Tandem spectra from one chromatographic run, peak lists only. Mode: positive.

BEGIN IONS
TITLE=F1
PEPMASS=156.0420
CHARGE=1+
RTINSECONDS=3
156.0420 100
131.9742 32
131.0667 2
130.0630 14
115.9643 3
114.9653 6
113.9639 48
108.9587 4
90.9480 14
78.9310 2
74.0970 16
73.9383 2
72.9377 35
63.9441 1
55.9351 3
END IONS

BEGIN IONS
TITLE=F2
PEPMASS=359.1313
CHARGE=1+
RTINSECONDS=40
359.1315 100
129.1024 11
86.0970 14
72.0817 8
END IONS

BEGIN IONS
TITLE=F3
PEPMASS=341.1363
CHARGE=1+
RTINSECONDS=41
341.1348 100
331.4068 7
306.0466 10
294.0500 11
286.2578 7
264.8972 7
110.0718 7
107.0491 7
END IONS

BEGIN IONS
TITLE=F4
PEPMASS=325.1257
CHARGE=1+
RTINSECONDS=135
325.1254 100
269.8575 5
201.1602 6
136.8934 5
109.9577 6
94.1155 5
85.0290 10
70.0659 7
54.8971 5
END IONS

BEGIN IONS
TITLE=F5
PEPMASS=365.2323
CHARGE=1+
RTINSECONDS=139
365.2328 100
311.1998 19
293.1875 7
192.2312 5
183.1166 7
145.1009 6
133.1011 8
107.0860 6
93.0703 7
86.0968 7
81.0701 6
70.0660 5
END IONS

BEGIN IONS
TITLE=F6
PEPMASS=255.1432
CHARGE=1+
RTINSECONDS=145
255.1427 100
195.1104 25
131.9859 3
95.1281 3
88.0501 3
83.0222 11
END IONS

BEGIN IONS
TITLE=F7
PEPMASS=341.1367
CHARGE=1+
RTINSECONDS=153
341.1329 100
323.1577 10
265.0861 8
206.1166 9
169.1339 7
86.0967 7
80.0215 6
55.0745 6
END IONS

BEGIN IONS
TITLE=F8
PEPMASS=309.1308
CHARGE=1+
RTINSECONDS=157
309.1317 100
291.1212 12
139.0500 8
126.0909 5
86.0967 5
END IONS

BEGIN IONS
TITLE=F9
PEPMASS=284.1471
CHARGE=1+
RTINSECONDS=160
284.1457 100
266.1749 15
266.1479 6
151.1119 7
131.0861 6
116.0712 11
109.1023 5
70.0661 5
END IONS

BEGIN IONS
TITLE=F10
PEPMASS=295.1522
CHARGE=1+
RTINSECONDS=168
295.1516 100
277.1410 19
251.8860 6
249.1649 12
177.2243 6
171.1161 7
108.9996 6
107.0862 10
107.0500 6
85.0655 7
73.0267 6
END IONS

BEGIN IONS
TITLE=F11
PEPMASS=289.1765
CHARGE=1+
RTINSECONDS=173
289.1784 100
271.1686 37
253.1577 21
244.0912 25
243.1369 35
243.0877 30
235.1445 23
213.1075 22
192.0492 27
112.0243 20
107.0861 23
105.0702 23
93.0705 35
91.0549 20
85.0403 26
END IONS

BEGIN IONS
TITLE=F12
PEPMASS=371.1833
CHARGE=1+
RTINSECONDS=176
371.1827 100
155.8255 3
126.0920 4
84.0813 3
54.8985 3
END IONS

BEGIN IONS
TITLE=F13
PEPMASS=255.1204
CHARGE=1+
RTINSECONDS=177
255.1199 100
245.1588 5
173.1326 5
159.1168 5
145.1016 11
133.1012 9
103.0059 5
95.0861 8
84.0814 5
58.9307 4
55.0550 4
END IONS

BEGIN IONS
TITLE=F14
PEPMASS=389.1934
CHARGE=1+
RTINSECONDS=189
389.1900 100
371.2591 11
353.2510 9
253.1236 5
186.8566 6
181.1055 11
180.1024 15
161.9490 6
157.1014 6
120.0810 5
119.0869 7
105.0591 6
95.0857 6
86.0975 5
55.9134 4
55.0051 4
END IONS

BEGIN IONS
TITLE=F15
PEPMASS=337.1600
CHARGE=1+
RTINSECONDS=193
337.1618 100
320.1845 12
319.1903 5
319.1532 10
255.1750 6
248.7429 5
213.1279 5
209.1315 6
193.1070 5
166.0870 12
152.0705 6
150.0916 14
133.1016 5
132.0139 5
121.1014 5
107.0857 5
107.0496 12
84.0814 5
END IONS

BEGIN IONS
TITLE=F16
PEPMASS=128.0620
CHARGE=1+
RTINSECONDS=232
128.0622 100
119.9808 3
118.9672 4
85.0654 3
83.0862 4
82.0658 10
81.0703 9
71.0498 7
56.0584 3
55.0551 7
END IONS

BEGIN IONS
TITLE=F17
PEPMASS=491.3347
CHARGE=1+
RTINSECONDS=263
491.3369 100
423.2314 8
291.9540 8
285.9555 9
243.9389 8
109.1012 9
107.0859 9
105.0702 7
95.0861 11
82.9455 25
81.9850 7
END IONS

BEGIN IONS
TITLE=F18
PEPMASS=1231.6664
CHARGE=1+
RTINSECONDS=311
1229.6649 8
841.8994 8
622.2429 8
531.9937 7
510.2306 12
456.2154 14
385.1435 10
367.1547 41
349.1433 100
269.9412 7
140.1212 6
135.8195 6
133.9396 6
88.8608 7
70.9556 6
54.0549 5
END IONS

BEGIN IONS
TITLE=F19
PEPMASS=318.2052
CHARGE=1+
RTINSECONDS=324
318.2074 100
272.2046 20
223.1482 22
211.1478 15
209.1322 21
173.1328 14
171.1171 17
159.1170 15
145.1011 17
138.0912 16
133.1011 16
123.1171 17
121.1015 22
119.0857 16
109.1016 15
105.0702 17
95.0859 18
81.0704 18
END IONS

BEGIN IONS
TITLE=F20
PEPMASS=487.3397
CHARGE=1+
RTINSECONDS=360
487.3431 100
469.2953 13
463.4349 8
382.2097 7
367.3350 7
298.7608 8
150.0425 7
95.0864 9
81.0705 11
68.0044 6
66.8978 6
END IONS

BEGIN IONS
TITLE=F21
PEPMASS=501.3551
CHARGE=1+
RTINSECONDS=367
501.3548 100
332.2667 6
331.2613 30
192.1951 5
187.1117 6
END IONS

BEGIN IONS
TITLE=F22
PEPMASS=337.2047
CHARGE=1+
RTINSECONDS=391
337.2043 100
319.1945 44
218.9860 4
142.9679 5
95.0863 5
END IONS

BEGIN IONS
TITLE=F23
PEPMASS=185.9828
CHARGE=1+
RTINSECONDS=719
162.9676 14
162.0069 36
143.9967 12
143.9810 14
135.9700 17
134.9727 13
133.9648 11
132.9664 9
132.9572 11
120.9806 12
120.9650 36
117.9798 14
117.9600 25
116.9720 13
116.9621 15
102.9706 23
100.9673 11
84.9602 100
END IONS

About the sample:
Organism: Rattus norvegicus
Acquired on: Q Exactive
Latitude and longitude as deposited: 42.06 N, 87.67 W
Extract: methanol-water methanol-water (1:1)
Time: time point 2
Method: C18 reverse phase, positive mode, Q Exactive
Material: feces
Strain: Sprague Dawley
Treatment: prebiotic diet (GOS and polydextrose)
Project: ONR Primary - Stool and Plasma
Accession: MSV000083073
